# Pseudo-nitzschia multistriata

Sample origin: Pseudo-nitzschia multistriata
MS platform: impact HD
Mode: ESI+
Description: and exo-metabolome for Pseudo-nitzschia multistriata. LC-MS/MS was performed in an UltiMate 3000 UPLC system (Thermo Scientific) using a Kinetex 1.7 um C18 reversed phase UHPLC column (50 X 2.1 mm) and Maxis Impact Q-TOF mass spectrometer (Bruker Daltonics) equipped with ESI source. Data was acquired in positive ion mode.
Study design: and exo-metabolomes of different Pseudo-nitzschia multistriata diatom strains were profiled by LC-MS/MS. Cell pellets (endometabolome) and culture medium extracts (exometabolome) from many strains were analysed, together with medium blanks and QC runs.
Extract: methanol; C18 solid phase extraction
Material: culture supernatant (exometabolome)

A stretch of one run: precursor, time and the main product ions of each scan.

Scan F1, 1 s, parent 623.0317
289.9270	6;
290.9095	4;
329.9432	4;
331.9397	13;
333.9344	4;
351.9477	8;
353.9436	5;
373.9539	4;
393.9611	22;
395.9570	4;
413.9680	15;
415.9638	15;
455.9806	21;
457.9771	6;
475.9872	24;
477.9830	38;
478.9800	4;
540.0027	99;
541.0058	11;
558.0134	34;
559.0172	5;
623.0316	100

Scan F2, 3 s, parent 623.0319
289.9267	6;
331.9399	10;
351.9467	6;
353.9434	4;
393.9607	17;
395.9574	4;
413.9684	11;
415.9644	11;
455.9807	14;
457.9774	6;
475.9877	18;
477.9833	35;
478.9843	4;
540.0027	88;
541.0048	10;
558.0146	31;
559.0164	4;
623.0321	100

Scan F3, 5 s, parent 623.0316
287.9306	4;
289.9261	4;
331.9404	9;
351.9479	7;
393.9603	17;
413.9680	12;
415.9644	11;
455.9806	16;
457.9769	5;
475.9880	18;
477.9844	32;
540.0034	86;
541.0069	10;
558.0142	31;
559.0175	4;
623.0322	100

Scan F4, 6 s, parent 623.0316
289.9265	5;
291.9214	4;
331.9397	10;
351.9479	7;
353.9424	4;
393.9606	18;
395.9565	4;
413.9683	10;
415.9632	9;
455.9800	14;
457.9777	4;
475.9883	19;
477.9835	32;
478.9825	4;
540.0031	86;
541.0068	11;
558.0145	30;
623.0316	100

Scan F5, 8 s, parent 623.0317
289.9257	4;
331.9391	8;
351.9466	6;
353.9440	4;
393.9601	16;
395.9555	4;
413.9679	11;
415.9636	12;
455.9807	15;
457.9768	5;
475.9880	19;
477.9832	32;
540.0027	83;
541.0063	11;
558.0139	25;
559.0163	4;
623.0318	100

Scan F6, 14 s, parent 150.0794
68.9335	5;
70.0162	61;
74.8832	11;
76.8820	6;
84.0348	6;
84.9148	7;
86.9477	12;
88.0312	53;
98.9346	5;
104.9626	20;
106.0457	7;
109.9695	5;
114.0515	15;
115.0550	5;
117.9965	11;
122.9766	26;
127.9819	13;
128.9846	7;
132.0659	100;
133.0708	15;
145.9971	29;
150.0790	73

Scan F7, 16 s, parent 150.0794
68.9333	5;
70.0168	48;
74.8838	9;
84.9144	4;
86.9479	13;
88.0315	66;
104.9626	23;
106.0239	8;
106.0449	5;
107.0330	6;
109.0345	4;
109.9676	6;
114.0523	16;
117.9977	11;
122.9775	24;
123.9790	5;
127.9837	14;
132.0660	100;
133.0155	4;
133.0693	7;
145.9977	17;
150.0793	56

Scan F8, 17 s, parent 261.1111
74.8838	24;
84.9146	89;
98.9321	44;
102.9296	25;
112.9516	13;
116.9474	23;
120.9427	24;
134.9609	24;
148.9788	13;
152.9746	36;
184.8912	13;
186.7992	15;
190.9967	17;
202.9053	12;
209.0076	12;
209.0467	15;
232.0559	14;
232.8922	23;
234.8891	14;
256.8497	19;
258.8509	14;
261.1110	100

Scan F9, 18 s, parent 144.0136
70.9466	2;
98.9836	2;
102.8505	2;
111.9820	35;
112.9900	100;
113.9933	7;
114.9870	4;
126.0003	25;
127.0039	3;
144.0137	30

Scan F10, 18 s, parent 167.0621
74.8849	2;
80.9990	47;
82.0022	4;
84.9147	100;
102.9288	31;
105.0026	3;
111.0072	3;
118.9788	2;
120.0423	7;
120.9422	18;
121.0516	8;
122.0331	13;
123.0403	3;
125.9485	2;
136.9942	3;
138.9567	20;
138.9909	3;
139.0627	11;
143.9634	4;
148.0422	2;
161.9756	5;
167.0616	7

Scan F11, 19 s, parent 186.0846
66.9906	2;
74.8830	3;
82.0196	17;
83.0039	6;
83.0219	1;
84.9159	4;
94.0226	2;
98.9331	8;
100.0340	7;
101.9065	2;
102.8515	4;
102.9296	3;
110.0575	2;
116.9484	3;
120.0423	1;
126.0548	1;
134.9603	5;
138.0561	2;
143.8824	2;
145.8846	1;
152.9738	5;
186.0844	100

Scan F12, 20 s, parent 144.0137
70.9469	2;
98.9842	3;
111.9821	31;
112.9900	100;
113.9933	7;
114.9863	3;
126.0001	23;
144.0136	31

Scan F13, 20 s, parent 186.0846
82.0194	21;
83.0039	4;
84.9148	5;
93.0245	2;
94.0227	3;
98.9330	8;
100.0339	5;
102.8507	4;
102.9293	2;
104.8492	2;
110.0555	1;
116.9482	7;
120.8692	1;
134.9612	10;
137.9370	1;
138.0572	4;
143.8862	2;
152.9737	4;
155.9503	3;
175.9925	2;
179.9133	2;
186.0843	100

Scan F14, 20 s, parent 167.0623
74.8832	3;
76.8807	4;
80.9988	52;
84.9145	100;
100.9509	4;
102.9292	23;
103.0135	3;
106.0245	3;
110.0288	3;
120.0426	4;
120.9432	14;
121.0509	6;
122.0342	17;
123.0455	4;
125.9483	5;
136.9964	7;
138.9565	12;
138.9907	3;
139.0624	15;
140.0627	2;
162.9958	2;
167.0623	7

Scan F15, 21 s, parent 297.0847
80.9991	6;
98.9326	3;
101.9957	3;
106.9576	3;
122.0336	100;
123.0398	15;
130.9813	4;
144.0146	4;
148.0091	6;
148.9778	2;
150.9929	5;
164.9751	4;
188.0900	8;
189.0885	2;
191.0312	3;
192.0321	3;
205.1190	3;
207.0294	3;
209.0453	4;
219.0300	3;
269.0883	2;
297.0883	12

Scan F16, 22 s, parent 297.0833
80.9988	7;
101.9955	6;
106.9575	8;
122.0335	100;
123.0392	17;
130.9805	3;
148.0093	5;
157.9799	2;
162.9986	3;
163.0661	3;
188.0883	7;
189.0896	2;
205.1188	4;
207.0291	2;
209.0441	4;
269.0881	5;
297.0864	11

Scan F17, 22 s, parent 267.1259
80.9986	55;
100.0331	4;
101.0194	5;
110.0320	10;
118.0472	5;
122.0334	100;
123.0412	72;
124.0493	24;
136.0265	6;
137.0481	4;
138.0549	4;
139.0625	12;
150.0327	4;
167.0618	5;
192.0856	4;
209.1146	46;
221.1167	7;
237.1127	30;
238.1146	5;
239.1291	31;
249.1130	6;
267.1259	35

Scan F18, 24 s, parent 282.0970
80.9985	4;
82.0064	3;
107.0194	2;
110.0312	43;
122.0336	19;
123.0415	100;
124.0490	58;
125.0519	3;
137.0467	9;
139.0624	3;
144.0138	9;
204.0868	6;
221.1147	12;
222.1202	2;
223.0764	3;
249.1129	5;
253.0910	16;
253.1456	8;
254.0949	3

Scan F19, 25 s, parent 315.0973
80.9978	11;
122.0334	95;
123.0399	22;
130.9802	11;
137.0451	16;
138.0310	13;
139.0628	29;
144.0142	22;
149.0289	9;
167.0620	13;
179.0228	22;
189.0154	12;
190.9950	25;
192.0305	23;
207.0287	14;
209.0428	11;
210.0447	100;
220.0544	45;
221.0592	9;
221.1148	9;
251.0748	79;
253.0705	9

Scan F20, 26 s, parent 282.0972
80.9992	4;
82.0070	2;
110.0314	37;
111.0347	2;
122.0336	18;
123.0417	100;
124.0491	61;
125.0515	3;
137.0470	8;
139.0627	3;
144.0134	8;
204.0875	5;
221.1163	12;
223.0775	3;
249.1142	5;
253.0911	16;
253.1456	6;
254.0946	3;
282.0948	2

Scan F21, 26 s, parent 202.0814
91.0117	3;
93.0274	4;
95.0070	6;
98.0177	17;
98.0536	3;
98.9326	7;
119.0449	3;
128.9879	5;
130.0295	4;
132.0302	6;
134.9603	10;
138.0581	5;
146.0484	11;
146.9995	3;
152.9752	9;
154.0543	8;
162.9967	4;
165.0128	11;
184.0694	19;
185.0729	4;
190.9974	8;
202.0815	100

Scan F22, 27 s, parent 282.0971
80.9983	4;
82.0068	3;
110.0313	40;
111.0341	3;
122.0337	22;
123.0417	100;
124.0492	57;
125.0532	3;
137.0474	10;
139.0624	3;
144.0141	7;
204.0873	6;
221.1161	13;
223.0783	3;
249.1135	4;
253.0919	15;
253.1457	9;
254.0946	2

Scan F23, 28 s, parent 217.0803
83.9988	15;
95.0038	17;
98.9331	17;
99.0020	21;
109.0246	16;
110.0317	38;
112.9530	25;
122.0328	28;
123.0417	100;
130.9665	37;
144.0119	20;
147.0014	22;
148.9786	26;
149.0506	16;
150.9355	17;
150.9941	31;
165.0132	33;
166.9934	15;
169.0077	16;
190.9945	17;
207.0299	21;
217.0818	53

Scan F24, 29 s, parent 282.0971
80.9986	6;
82.0054	2;
110.0310	32;
111.0329	2;
122.0334	38;
123.0416	100;
124.0490	52;
125.0523	3;
132.0659	2;
137.0470	9;
139.0635	3;
144.0137	6;
165.0471	3;
204.0877	6;
221.1161	10;
222.1213	2;
223.0777	3;
249.1152	5;
253.0920	13;
253.1452	14;
254.1491	4;
282.0958	3

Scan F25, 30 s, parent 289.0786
128.9857	15;
132.9830	12;
144.0139	24;
144.9858	8;
147.0006	22;
148.9800	15;
150.9937	25;
154.9687	23;
157.0521	27;
163.0011	7;
165.0134	46;
166.9961	7;
172.9808	26;
190.9951	100;
191.0314	15;
192.0006	7;
201.0182	6;
206.9883	7;
207.0284	16;
209.0083	22;
209.0458	33;
289.0796	10

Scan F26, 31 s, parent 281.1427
80.9986	13;
82.0065	4;
100.0331	3;
110.0313	24;
122.0336	38;
123.0416	100;
124.0484	33;
132.0651	3;
137.0484	5;
139.0634	2;
144.0142	6;
165.0465	3;
204.0871	3;
221.1157	10;
249.1140	4;
253.0906	4;
253.1454	13;
281.1431	11

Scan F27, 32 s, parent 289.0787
109.0241	10;
112.9517	9;
128.9856	18;
130.9661	10;
132.9804	15;
144.0121	12;
147.0003	18;
148.9778	8;
150.9949	23;
154.9700	21;
157.0524	36;
165.0124	41;
166.9925	18;
172.9834	56;
189.0171	8;
190.9952	100;
191.0303	18;
206.9920	7;
207.0292	16;
209.0076	42;
209.0451	35;
289.0776	8

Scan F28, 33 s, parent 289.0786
114.9683	7;
118.0465	8;
123.0420	7;
128.9841	7;
132.9818	11;
146.9988	24;
148.9795	17;
150.9958	15;
154.9678	28;
157.0525	39;
165.0123	57;
166.9937	10;
172.9824	47;
189.0161	11;
190.9958	100;
191.0311	26;
205.0108	8;
206.9929	9;
207.0298	11;
209.0068	35;
209.0445	33;
289.0813	12

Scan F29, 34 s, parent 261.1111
112.9496	8;
114.9825	13;
132.9817	8;
146.0628	8;
147.0451	26;
149.0494	11;
154.9624	7;
158.0411	8;
165.0125	12;
173.0565	10;
190.9970	15;
191.0253	18;
195.0304	8;
199.0711	39;
200.0805	13;
209.0438	15;
222.0450	22;
231.0462	13;
232.0542	70;
233.0601	13;
245.0677	13;
261.1116	100

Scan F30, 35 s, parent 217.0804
90.9037	8;
91.0107	11;
95.0072	14;
97.0216	9;
99.0009	13;
112.0410	10;
112.9509	17;
114.9663	9;
130.9655	8;
132.9809	11;
144.9851	8;
148.9784	30;
150.9379	16;
150.9955	14;
162.9993	16;
165.0103	9;
166.9917	13;
190.9980	10;
198.0843	11;
207.0267	18;
209.0408	11;
217.0796	100

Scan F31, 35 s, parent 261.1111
98.9334	7;
114.9805	7;
123.0427	8;
134.9606	5;
147.0448	12;
148.0423	8;
149.0496	7;
150.9969	5;
152.9749	5;
162.9943	5;
169.0090	5;
189.0147	5;
191.0296	6;
199.0713	25;
200.0790	6;
209.0454	11;
222.0439	17;
231.0444	6;
232.0564	40;
233.0602	8;
245.0641	8;
261.1097	100

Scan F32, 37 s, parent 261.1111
95.0072	4;
114.9839	8;
116.9482	4;
130.9641	7;
132.9829	8;
134.9633	4;
148.9766	5;
150.9961	6;
151.0410	5;
152.9738	5;
176.0593	5;
189.0142	5;
195.0342	6;
199.0718	18;
207.0274	5;
209.0445	9;
217.0285	4;
222.0452	12;
231.0450	5;
232.0568	20;
233.0623	8;
261.1115	100

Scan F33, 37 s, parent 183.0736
79.0080	23;
82.0188	100;
83.0028	26;
91.0093	49;
93.0269	27;
94.0222	32;
95.0056	40;
95.0423	33;
97.0222	33;
97.9265	18;
98.9332	20;
100.0331	23;
109.0248	31;
113.9228	16;
123.0429	43;
124.0143	16;
125.0229	29;
131.9397	43;
136.9929	20;
137.0579	17;
147.0476	17;
152.9733	16

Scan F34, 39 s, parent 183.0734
82.0204	77;
83.0044	28;
84.9160	15;
91.0096	17;
95.0052	31;
97.0218	100;
98.9339	17;
109.0223	31;
112.9494	16;
113.9237	34;
116.9338	16;
119.0495	16;
119.9232	15;
121.0266	19;
123.0404	21;
124.0126	19;
125.0219	49;
131.9377	35;
156.0740	16;
162.9936	18;
166.9926	14;
174.9570	16

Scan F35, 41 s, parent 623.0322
269.9181	4;
289.9259	5;
331.9402	11;
351.9485	7;
391.9662	4;
393.9614	18;
413.9671	11;
415.9640	12;
455.9806	17;
457.9793	4;
475.9883	19;
477.9829	32;
478.9802	4;
540.0024	84;
541.0057	11;
558.0148	29;
623.0315	100

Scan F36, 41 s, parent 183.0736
82.0201	70;
91.0101	86;
95.0060	44;
95.0436	42;
97.0219	100;
97.9261	54;
98.9333	36;
100.0339	29;
101.9093	69;
105.0051	42;
109.0252	55;
110.0208	31;
112.9965	32;
113.9244	33;
123.0428	67;
124.0126	47;
125.0217	77;
131.9387	45;
136.9771	27;
136.9977	28;
137.0617	30;
168.0473	28

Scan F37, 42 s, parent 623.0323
289.9254	7;
331.9387	8;
333.9358	4;
351.9478	8;
353.9408	5;
373.9541	4;
393.9602	17;
413.9677	13;
415.9634	12;
455.9817	16;
457.9769	5;
475.9876	20;
477.9836	31;
540.0024	85;
541.0034	10;
558.0151	28;
623.0320	100

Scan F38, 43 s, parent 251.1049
91.0103	16;
107.0080	8;
109.0237	7;
123.0405	47;
124.0427	9;
126.0024	10;
144.0438	7;
148.0436	9;
148.9553	8;
150.9969	10;
169.0096	11;
179.0242	46;
183.0300	20;
186.1000	10;
192.0314	23;
204.9194	10;
209.0471	8;
210.0437	100;
211.0492	13;
220.0531	64;
221.0557	12;
249.1745	17

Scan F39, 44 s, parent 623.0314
287.9319	4;
289.9259	6;
331.9399	9;
351.9485	6;
353.9422	4;
393.9597	18;
413.9680	12;
415.9637	10;
455.9809	17;
457.9772	6;
475.9866	20;
477.9841	33;
540.0028	90;
541.0051	10;
558.0135	29;
559.0144	4;
623.0320	100

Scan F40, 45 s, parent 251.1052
82.0050	6;
95.0079	7;
106.0247	8;
123.0417	66;
126.0064	8;
134.0227	6;
135.0322	11;
150.9954	13;
165.0038	17;
179.0219	45;
180.0260	16;
183.0309	22;
192.0319	30;
203.9111	7;
204.0890	10;
210.0437	100;
211.0455	18;
220.0530	57;
221.0559	11;
234.0481	8;
249.1758	10;
251.1089	18

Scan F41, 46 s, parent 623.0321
289.9272	4;
329.9445	5;
331.9395	10;
351.9501	6;
393.9598	15;
413.9689	13;
415.9650	12;
455.9814	16;
457.9756	5;
475.9884	18;
477.9829	33;
478.9778	4;
540.0032	92;
541.0046	11;
558.0136	30;
623.0322	100

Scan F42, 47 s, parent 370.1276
112.9496	5;
130.9617	4;
132.9810	14;
144.0172	5;
148.9565	4;
148.9800	6;
150.9947	16;
157.0529	22;
165.0118	4;
166.9908	6;
169.0092	10;
189.0146	5;
191.0319	28;
207.0293	24;
209.0450	55;
236.0212	22;
237.0501	6;
237.0911	7;
239.0655	14;
240.0708	4;
254.0346	100;
277.0572	6

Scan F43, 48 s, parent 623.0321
269.9175	4;
287.9290	4;
289.9259	6;
291.9214	4;
329.9469	4;
331.9392	10;
351.9467	7;
353.9410	4;
393.9596	19;
413.9672	12;
415.9637	14;
455.9796	17;
457.9746	5;
475.9899	18;
477.9841	36;
478.9865	5;
540.0026	95;
541.0059	10;
558.0143	29;
559.0178	4;
623.0323	100

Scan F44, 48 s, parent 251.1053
98.9861	6;
119.0483	8;
122.0341	10;
123.0411	27;
136.0423	7;
162.0733	7;
162.0956	7;
165.0053	5;
179.0232	59;
180.0267	13;
183.0292	26;
192.0314	35;
203.9120	8;
210.0444	100;
211.0491	10;
220.0528	69;
221.0569	7;
222.0535	7;
234.0449	9;
234.1260	5;
234.9267	6;
251.1022	29

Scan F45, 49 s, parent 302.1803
81.0237	13;
84.0346	8;
89.0169	5;
95.0427	5;
100.9845	6;
102.0496	100;
107.0442	5;
109.0224	5;
123.0789	41;
127.0365	7;
128.0686	14;
136.0407	5;
147.0454	5;
149.0640	5;
154.0444	6;
172.0302	5;
178.0632	4;
185.0162	5;
207.0282	5;
286.1124	5;
300.1360	5;
302.1815	23

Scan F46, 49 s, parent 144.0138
70.9461	3;
80.0036	3;
84.9667	3;
98.9847	3;
111.9822	34;
112.9902	100;
113.9932	8;
114.9870	4;
126.0003	18;
144.0133	25

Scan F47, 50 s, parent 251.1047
105.0289	14;
107.0469	12;
123.0419	12;
136.0787	6;
146.9906	8;
150.9959	6;
152.0067	9;
154.0445	7;
165.0047	15;
178.0151	8;
179.0223	44;
181.0161	6;
183.0315	9;
189.0854	6;
192.0314	29;
204.0246	6;
204.9198	6;
209.0444	7;
210.0448	100;
211.0481	19;
220.0544	88;
249.1729	12

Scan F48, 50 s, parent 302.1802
81.0250	15;
84.0344	11;
102.0496	100;
103.0531	7;
109.0261	5;
110.0264	7;
111.0051	6;
112.0096	6;
114.0044	6;
118.0477	10;
119.0501	9;
123.0795	40;
124.0841	7;
128.0701	15;
157.0526	12;
165.0575	6;
166.0503	6;
191.0506	5;
205.0126	8;
207.0019	5;
300.1376	7;
302.1837	30

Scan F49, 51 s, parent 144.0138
70.9480	2;
80.0031	2;
85.9747	3;
96.9676	2;
98.9829	2;
111.9815	31;
112.9898	100;
113.9936	9;
114.9849	3;
125.9999	23;
127.0028	3;
144.0134	36

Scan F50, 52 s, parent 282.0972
82.0064	3;
107.0212	4;
110.0312	48;
111.0350	5;
122.0344	6;
123.0417	100;
124.0487	61;
125.0535	3;
137.0475	12;
138.0555	2;
139.0642	3;
144.0133	7;
165.0522	4;
189.0847	3;
204.0879	6;
219.1031	4;
221.1151	14;
223.0792	7;
247.0781	2;
249.1113	6;
253.0924	21;
254.0938	4

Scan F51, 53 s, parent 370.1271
132.9821	7;
144.0132	8;
157.0519	24;
169.0036	7;
173.0187	8;
177.0269	7;
189.0154	9;
191.0315	17;
204.9903	8;
207.0280	56;
209.0434	73;
217.0150	7;
219.0969	10;
235.0746	9;
236.0191	25;
237.0241	7;
239.0679	20;
254.0348	100;
255.0395	10;
256.0406	9;
277.0543	15;
293.0479	7

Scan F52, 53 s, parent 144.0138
85.9731	2;
98.9835	3;
111.9816	36;
112.9899	100;
113.9932	8;
114.9867	4;
125.9993	21;
144.0135	26

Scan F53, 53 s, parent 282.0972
80.9999	2;
110.0317	43;
111.0363	3;
122.0329	7;
123.0415	100;
124.0491	54;
125.0519	5;
137.0470	10;
139.0639	6;
144.0139	6;
167.0625	2;
180.0341	2;
204.0845	5;
221.1148	13;
223.0779	3;
249.1116	3;
253.0918	16;
280.1382	3

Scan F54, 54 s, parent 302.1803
79.0066	2;
81.0229	8;
84.0357	11;
95.0062	2;
99.0018	3;
102.0498	100;
103.0542	4;
105.0283	3;
109.0589	2;
111.0056	3;
118.0488	5;
123.0797	35;
124.0816	6;
125.0244	2;
128.0707	10;
129.0724	3;
135.0430	3;
166.0540	2;
184.1413	2;
214.1104	2;
215.0282	2;
302.1790	21

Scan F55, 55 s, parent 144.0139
80.0022	4;
84.9661	2;
85.9722	3;
98.9847	4;
111.9821	28;
112.9900	100;
113.9935	5;
114.9859	4;
126.0009	19;
127.0042	4;
144.0146	28

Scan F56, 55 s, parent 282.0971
82.0067	4;
110.0313	40;
111.0351	2;
122.0331	9;
123.0416	100;
124.0490	58;
125.0501	4;
137.0465	12;
139.0617	6;
141.0572	3;
144.0135	5;
154.0121	2;
163.0516	2;
165.0449	3;
167.0603	2;
204.0892	7;
221.1141	15;
223.0774	7;
249.1132	5;
253.0907	19;
254.0983	3;
280.1704	2

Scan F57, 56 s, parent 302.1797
81.0237	11;
84.0357	14;
95.0436	4;
97.0231	4;
102.0495	100;
103.0528	4;
111.0392	4;
118.0467	6;
123.0792	39;
124.0848	5;
128.0700	5;
131.0488	4;
144.0138	5;
145.0672	4;
149.0639	4;
153.0592	3;
157.0518	7;
178.0597	4;
184.1408	4;
257.0488	4;
300.1398	4;
302.1805	19

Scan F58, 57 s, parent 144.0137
80.0041	3;
85.9735	4;
98.9842	5;
111.9819	28;
112.9899	100;
113.9933	6;
114.9850	4;
125.9998	29;
144.0135	28

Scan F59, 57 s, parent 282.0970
107.0199	3;
109.0237	2;
110.0321	46;
111.0346	2;
122.0333	6;
123.0415	100;
124.0491	54;
125.0526	5;
137.0458	10;
138.0281	3;
138.0511	3;
139.0638	3;
144.0128	6;
163.0471	2;
165.0557	2;
167.0635	4;
175.0776	3;
204.0877	5;
221.1174	15;
223.0774	5;
249.1157	4;
253.0901	15

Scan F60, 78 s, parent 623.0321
331.9402	8;
351.9458	5;
353.9421	4;
393.9606	16;
413.9670	9;
415.9628	12;
455.9797	15;
457.9766	4;
475.9879	18;
477.9836	31;
540.0029	81;
541.0055	9;
558.0154	25;
623.0323	100

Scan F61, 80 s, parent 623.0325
289.9265	4;
331.9393	8;
351.9466	7;
393.9607	15;
413.9668	13;
415.9641	10;
455.9801	17;
457.9760	5;
475.9883	18;
477.9827	35;
540.0025	87;
541.0057	9;
558.0149	31;
623.0318	100

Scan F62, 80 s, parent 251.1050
109.0247	4;
137.0225	5;
146.0361	5;
161.0513	5;
165.0169	8;
178.0140	11;
179.0224	34;
180.0298	6;
183.0315	11;
192.0333	14;
193.0343	6;
203.9138	10;
204.9190	10;
210.0447	100;
211.0475	4;
212.0399	10;
220.0535	51;
221.0560	11;
222.0509	4;
234.0470	8;
234.9299	4;
251.1035	22

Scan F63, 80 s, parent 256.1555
89.0155	100;
91.0089	9;
95.0448	6;
97.0214	8;
105.0024	8;
107.0392	8;
111.0393	6;
121.0287	6;
131.0480	8;
133.0503	19;
135.0435	6;
149.0255	12;
150.9366	23;
167.0582	5;
167.0768	6;
173.9539	8;
180.0369	7;
183.9875	5;
221.1120	5;
238.1213	8;
239.1276	6;
254.1593	6
